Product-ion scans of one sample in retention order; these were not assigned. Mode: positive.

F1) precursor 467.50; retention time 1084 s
449.44 100
431.45 20
395.43 13
337.39 10
377.35 9
365.37 6
291.20 5
309.27 5
293.24 4
349.34 4

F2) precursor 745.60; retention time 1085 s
701.56 100
727.57 44
683.63 29
641.57 17
685.61 14
509.54 9
623.62 8
527.57 6
491.57 5
684.75 5

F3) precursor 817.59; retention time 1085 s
757.55 100
773.63 48
799.62 39
755.67 14
713.69 13
435.57 11
798.75 10
739.71 8
569.62 6
417.44 6

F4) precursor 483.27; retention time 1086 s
268.06 100
238.11 26
442.12 18
284.20 8
465.47 6

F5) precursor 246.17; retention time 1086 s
203.96 100
214.08 51
218.06 15
231.06 13
228.13 10
178.08 6
201.15 5

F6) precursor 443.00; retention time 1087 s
368.92 100
369.80 60
413.41 42
425.34 42
412.44 36
404.63 24
342.35 21
442.96 21
407.35 17
367.63 14

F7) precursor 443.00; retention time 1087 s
368.99 100
369.91 56
412.40 51
341.39 34
386.91 30
443.07 20
368.29 16
270.41 13
298.30 13
399.49 11

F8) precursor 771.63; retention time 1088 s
727.55 100
553.58 34
667.65 33
711.54 20
493.56 7

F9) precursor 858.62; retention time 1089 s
814.69 100
798.51 34
840.71 31
813.66 29
754.73 26
796.70 23
770.64 18
736.72 16
769.62 15
330.10 13

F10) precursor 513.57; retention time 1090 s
453.50 100
435.58 92
495.53 69
399.65 26
363.55 26
440.34 25
452.55 22
417.41 22
379.42 21
268.31 18

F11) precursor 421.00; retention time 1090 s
391.04 100
403.56 16
381.91 14
363.61 13
399.07 6
295.33 4

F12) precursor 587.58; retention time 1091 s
437.51 100
455.46 75
569.60 63
255.27 36
273.31 29
419.48 27
367.49 15
349.42 11
365.50 11
383.49 7

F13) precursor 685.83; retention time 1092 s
625.58 100
626.65 23
553.55 21
607.55 16
667.57 16
641.54 8
567.54 6
449.53 6
685.66 5
668.71 4

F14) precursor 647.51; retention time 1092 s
587.52 100
437.55 39
629.64 23
497.43 21
419.49 21
533.37 19
569.66 18
436.50 12
515.63 9
585.67 7

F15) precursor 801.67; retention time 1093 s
741.58 100
757.67 74
683.59 18
583.64 12
783.56 11
623.53 9
697.57 8
757.04 5
723.70 4

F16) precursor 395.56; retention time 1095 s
377.39 100
378.48 21
359.47 20
237.31 14
265.30 13
352.73 11
187.03 11
294.15 10
295.27 10
365.60 10

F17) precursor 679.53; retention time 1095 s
661.55 100
285.31 77
529.41 68
511.30 46
499.50 38
547.46 38
451.45 34
517.59 33
679.59 32
267.35 28

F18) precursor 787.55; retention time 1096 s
727.64 100
743.63 80
683.61 37
569.54 29
769.53 20
725.61 11
509.49 7
551.56 7
623.57 7
742.73 6

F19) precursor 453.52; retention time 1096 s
435.43 100
381.36 24
337.21 17
269.25 14
363.41 13
425.46 13
343.46 12
417.42 12
351.46 10
345.41 9

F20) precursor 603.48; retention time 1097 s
471.45 100
453.59 87
585.61 77
435.50 74
381.48 57
399.51 51
531.52 35
417.40 20
395.48 17
363.43 14

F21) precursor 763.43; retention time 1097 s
744.74 100
745.79 87
719.64 72
703.57 64
702.65 58
718.69 44
649.60 29
701.69 15
659.80 10
435.62 9

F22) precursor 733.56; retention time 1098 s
715.57 100
673.65 86
689.57 45
655.55 7
497.58 6
675.43 6
601.56 6
671.56 5
672.66 5
629.56 4

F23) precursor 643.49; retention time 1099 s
625.46 100
583.55 99
585.54 95
433.45 37
451.56 31
527.51 23
493.49 22
475.57 18
565.60 17
643.64 16

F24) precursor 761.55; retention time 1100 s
701.47 100
743.66 82
717.62 59
716.79 20
703.55 20
435.55 18
742.74 16
647.44 16
699.57 12
683.71 11

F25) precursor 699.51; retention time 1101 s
681.56 100
639.53 92
669.56 11
549.51 9

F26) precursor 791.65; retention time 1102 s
747.59 100
773.58 40
729.56 28
731.66 12
687.65 7
746.93 7
573.52 4

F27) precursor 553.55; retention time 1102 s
483.34 100
391.32 31
535.46 17
455.51 15
493.49 9
387.30 7
259.12 5
331.14 5
441.41 4

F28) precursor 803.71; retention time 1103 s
759.68 100
785.59 80
743.63 73
741.66 30
685.62 13
699.70 9
758.56 9
681.63 7
625.64 7
567.56 4

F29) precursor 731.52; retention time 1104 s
671.50 100
435.46 24
687.71 19
713.68 18
417.45 15
513.53 10
495.46 10
653.66 8
453.56 6
686.77 6

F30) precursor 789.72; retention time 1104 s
745.61 100
771.67 39
727.60 31
729.64 10
685.68 7
744.58 6
571.62 4
553.58 4

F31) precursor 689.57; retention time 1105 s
671.57 100
629.67 92
657.53 43
453.53 17
645.58 16
435.38 11
628.57 11
617.47 9
381.31 8
627.56 7

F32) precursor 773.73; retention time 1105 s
729.58 100
669.61 24
713.76 10
555.64 10
554.57 5

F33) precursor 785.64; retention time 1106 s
741.55 100
681.63 63
725.61 35
699.61 8
567.56 8
621.63 7
767.62 6

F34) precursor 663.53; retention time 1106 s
603.51 100
585.51 70
645.47 52
435.56 49
453.39 48
549.45 44
417.53 30
567.58 20
381.29 15
271.30 14

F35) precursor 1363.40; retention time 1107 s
684.68 100
1318.88 85
1304.10 70
1344.79 69
701.78 66
1303.18 56
625.82 39
1302.56 38
1301.13 27
640.77 27

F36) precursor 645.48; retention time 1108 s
585.54 100
435.50 48
417.45 28
453.43 25
495.46 22
567.59 14
627.50 10
399.55 10
477.54 10
513.51 6

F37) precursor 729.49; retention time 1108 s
669.58 100
711.51 71
685.60 29
714.51 22
651.63 18
699.57 10
433.55 8
684.52 8
451.50 7
696.57 7

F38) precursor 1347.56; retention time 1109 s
683.47 100
1286.85 93
686.60 70
684.62 60
1287.90 53
685.64 52
1328.99 26
1226.78 17
626.84 17
1304.07 13

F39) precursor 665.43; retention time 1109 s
605.59 100
587.42 18
650.68 15
647.59 14
437.28 9
635.57 8
533.53 6
551.45 5
564.67 4
621.60 4

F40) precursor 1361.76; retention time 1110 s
698.61 100
697.61 98
700.67 23
699.66 21
684.69 17
1317.09 15
683.63 12
686.72 10
1302.13 9
679.80 9

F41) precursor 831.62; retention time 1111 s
787.60 100
727.63 15
771.70 10
813.63 8

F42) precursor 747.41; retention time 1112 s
702.61 100
728.62 77
703.62 55
729.58 35
686.64 20
684.61 17
685.64 16
528.56 15
642.62 12
510.54 9

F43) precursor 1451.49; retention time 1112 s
1390.94 100
1392.09 40
788.72 18
787.67 13
685.62 12
1406.96 11
1330.72 10
789.74 6
790.60 5
683.56 5

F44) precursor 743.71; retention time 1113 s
699.60 100
525.56 54
639.60 12
683.69 7
725.65 4
685.75 4

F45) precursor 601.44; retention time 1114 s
469.46 100
451.49 78
433.48 59
583.50 49
415.53 16
335.41 14
251.22 11
269.33 11
397.45 9
435.58 9

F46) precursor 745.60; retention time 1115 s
701.62 100
700.63 67
526.51 41
727.62 34
527.57 30
683.64 17
685.68 14
525.60 13
641.62 12
509.59 7

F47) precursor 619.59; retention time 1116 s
601.58 100
451.62 29
547.63 14
469.56 11
433.42 11
561.25 11
415.40 10
487.49 9
440.33 8
503.85 8

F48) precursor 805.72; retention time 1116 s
761.67 100
787.62 64
743.63 57
760.97 9
786.70 6
701.59 5
725.69 5

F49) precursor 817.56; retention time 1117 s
757.46 100
799.68 44
773.65 44
798.70 27
435.43 12
772.66 11
417.43 8
739.59 8
729.66 7
713.75 7

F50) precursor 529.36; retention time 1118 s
451.47 100
511.46 97
469.38 42
397.46 39
433.47 26
493.59 17
379.29 12
415.51 12
471.29 6
423.49 6

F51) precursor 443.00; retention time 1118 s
407.46 100
368.98 44
412.89 30
425.52 21
387.40 15
369.98 10
422.28 9
413.53 7
424.42 7
433.66 6

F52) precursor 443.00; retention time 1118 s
407.38 100
369.01 75
412.80 55
425.37 47
310.26 21
424.60 21
369.91 12
386.89 9
367.75 9
403.87 9

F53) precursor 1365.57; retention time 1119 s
1304.98 100
701.53 96
702.61 84
1306.07 65
685.59 26
683.74 22
686.71 18
1321.08 18
1347.10 13
1203.91 10

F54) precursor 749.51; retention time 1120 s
705.67 100
731.57 90
689.60 40
687.70 22
663.56 19
671.44 19
677.65 12
645.60 11
435.48 10
685.56 9

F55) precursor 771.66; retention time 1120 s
727.59 100
667.60 13
553.63 13
711.65 8

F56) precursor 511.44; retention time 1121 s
451.56 100
493.40 50
433.37 41
415.52 14
379.38 10
475.46 10
361.36 8
397.44 7
377.40 6
359.44 5

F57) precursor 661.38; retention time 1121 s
643.69 100
589.56 22
617.67 12
481.51 9
642.67 9
661.60 9
557.45 8
529.64 7
603.58 7
633.71 7

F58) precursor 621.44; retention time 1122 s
561.60 100
603.57 77
489.35 43
621.81 43
459.49 40
505.39 36
577.52 31
343.38 30
585.59 28
537.60 27

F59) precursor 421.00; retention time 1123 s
403.42 100
390.77 88
329.49 18
389.33 16
293.17 16
402.23 16
391.64 13
311.39 13
373.54 12
378.26 12

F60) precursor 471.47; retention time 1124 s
453.45 100
435.43 20
399.35 13
381.30 12
417.48 6

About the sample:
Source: Actaea racemosa
Mass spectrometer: LTQ XL
Material: seed extract
Study: Analysis of botanicals and botanical supplements by LC-MS/MS-based molecular networking: approaches for annotating plant metabolites and authentication
